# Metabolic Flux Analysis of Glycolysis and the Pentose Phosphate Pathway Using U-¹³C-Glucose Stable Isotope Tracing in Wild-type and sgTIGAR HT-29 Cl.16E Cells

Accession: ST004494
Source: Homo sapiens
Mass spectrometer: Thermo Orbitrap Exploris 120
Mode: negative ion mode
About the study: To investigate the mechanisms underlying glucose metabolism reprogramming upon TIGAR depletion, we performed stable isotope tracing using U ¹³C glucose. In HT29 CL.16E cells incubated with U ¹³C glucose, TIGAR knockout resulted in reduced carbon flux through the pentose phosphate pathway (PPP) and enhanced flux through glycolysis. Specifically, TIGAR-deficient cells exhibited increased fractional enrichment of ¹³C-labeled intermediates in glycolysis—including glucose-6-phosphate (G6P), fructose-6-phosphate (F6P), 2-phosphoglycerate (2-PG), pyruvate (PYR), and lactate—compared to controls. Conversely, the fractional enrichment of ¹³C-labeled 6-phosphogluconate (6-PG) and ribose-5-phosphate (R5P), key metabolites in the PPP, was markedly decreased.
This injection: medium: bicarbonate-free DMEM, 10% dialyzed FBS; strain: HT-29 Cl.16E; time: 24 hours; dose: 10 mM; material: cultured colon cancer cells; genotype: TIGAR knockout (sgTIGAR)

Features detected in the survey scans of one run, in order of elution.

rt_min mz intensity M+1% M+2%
4.67 195.0510 1.6e6 10 -
4.67 137.0357 9.9e5 7 -
4.67 331.1137 8.9e5 12 -
4.67 176.0441 5.9e5 - -
4.67 265.0331 2.8e5 - -
4.67 155.0462 2.8e5 - -
4.67 322.1133 2.5e5 - -
4.67 152.9959 7.7e5 - -
4.67 183.0606 5.6e5 - -
4.67 480.1228 5.2e5 22 -
4.67 89.0244 5.2e5 - -
4.67 77.0155 4.5e5 - -
4.67 234.9989 3.6e5 - -
4.67 156.0059 2.1e5 - -
4.67 641.0905 2.0e5 - -
4.68 91.0505 1.1e6 - -
4.68 139.0434 8.5e5 - -
4.68 319.0912 7.2e5 - -
4.68 295.1024 7.1e5 13 -
4.68 136.0517 4.8e5 - -
4.68 737.2258 4.5e5 27 -
4.68 562.1258 4.1e5 19 -
4.68 740.2356 3.5e5 22 -
4.68 216.0237 3.4e5 - -
4.68 175.0724 2.7e5 - -
4.68 106.0419 2.6e5 - -
4.68 134.0361 2.6e5 - -
4.68 243.0770 2.1e5 - -
4.68 75.0088 2.0e5 - -
4.68 274.9914 2.0e5 - -
4.68 107.0454 1.0e6 - -
4.68 113.0357 9.9e5 - -
4.68 308.0980 6.3e5 - -
4.68 200.0678 5.8e5 - -
4.68 168.0431 4.4e5 - -
4.68 165.0404 4.3e5 11 -
4.68 110.0724 3.9e5 - -
4.68 253.0094 2.8e5 - -
4.68 174.0164 2.8e5 - -
4.68 375.1537 2.8e5 - -
4.68 257.0430 2.7e5 - -
4.68 322.1012 2.7e5 - -
4.68 259.0910 2.6e5 - -
4.68 251.0972 2.3e5 - -
4.68 253.1445 2.3e5 - -
4.68 819.2291 2.2e5 - -
4.68 324.0830 2.0e5 - -
4.68 388.1489 1.9e5 - -
4.69 398.1197 1.6e6 16 -
4.69 106.0420 1.3e6 - -
4.69 573.2195 1.1e6 22 5
4.69 171.0064 8.2e5 - -
4.69 92.0345 7.8e5 - -
4.69 78.9590 6.5e5 - -
4.69 655.2227 6.4e5 - -
4.69 576.2293 5.7e5 21 -
4.69 114.0197 5.1e5 - -
4.69 401.1298 4.9e5 18 -
4.69 272.0864 3.6e5 - -
4.69 155.0593 2.9e5 - -
4.69 411.1650 2.7e5 - -
4.69 430.2217 2.2e5 - -
4.69 830.3224 2.1e5 - -
4.69 228.0642 3.9e5 - -
4.69 658.2325 3.2e5 - -
4.69 424.5791 3.1e5 - -
4.69 197.0220 2.2e5 - -
4.69 833.3324 2.1e5 - -
4.69 912.3250 2.1e5 25 -
4.69 78.9582 2.1e5 - -
4.70 202.0788 1.2e6 19 -
4.70 192.0229 5.9e5 - -
4.70 246.0788 5.3e5 - -
4.70 248.0856 4.6e5 - -
4.70 209.1547 4.4e5 18 -
4.70 130.0874 3.9e5 - -
4.70 299.1015 3.9e5 - -
4.70 184.0591 3.7e5 - -
4.70 258.0707 6.3e5 - -
4.70 261.0804 3.7e5 29 18
4.70 247.0823 2.4e5 - -
4.70 84.0455 2.4e5 - -
4.70 260.0774 2.1e5 - -
4.71 155.0660 8.7e5 - -
4.71 72.0091 8.4e5 - -
4.71 361.1381 7.0e5 - -
4.71 203.0866 7.0e5 - -
4.71 427.0874 6.9e5 - -
4.71 362.1414 6.2e5 - -
4.71 259.0741 5.5e5 - -
4.71 112.0517 5.0e5 - -
4.71 191.0196 4.2e5 - -
4.71 282.0901 1.6e6 - -
4.71 284.0968 1.1e6 11 -
4.71 427.5891 6.9e5 59 -
4.71 364.1482 6.8e5 36 14
4.71 283.0935 5.9e5 - -
4.71 363.1448 2.5e5 - -
4.71 446.1515 2.4e5 - -
4.72 237.0800 1.2e6 - -
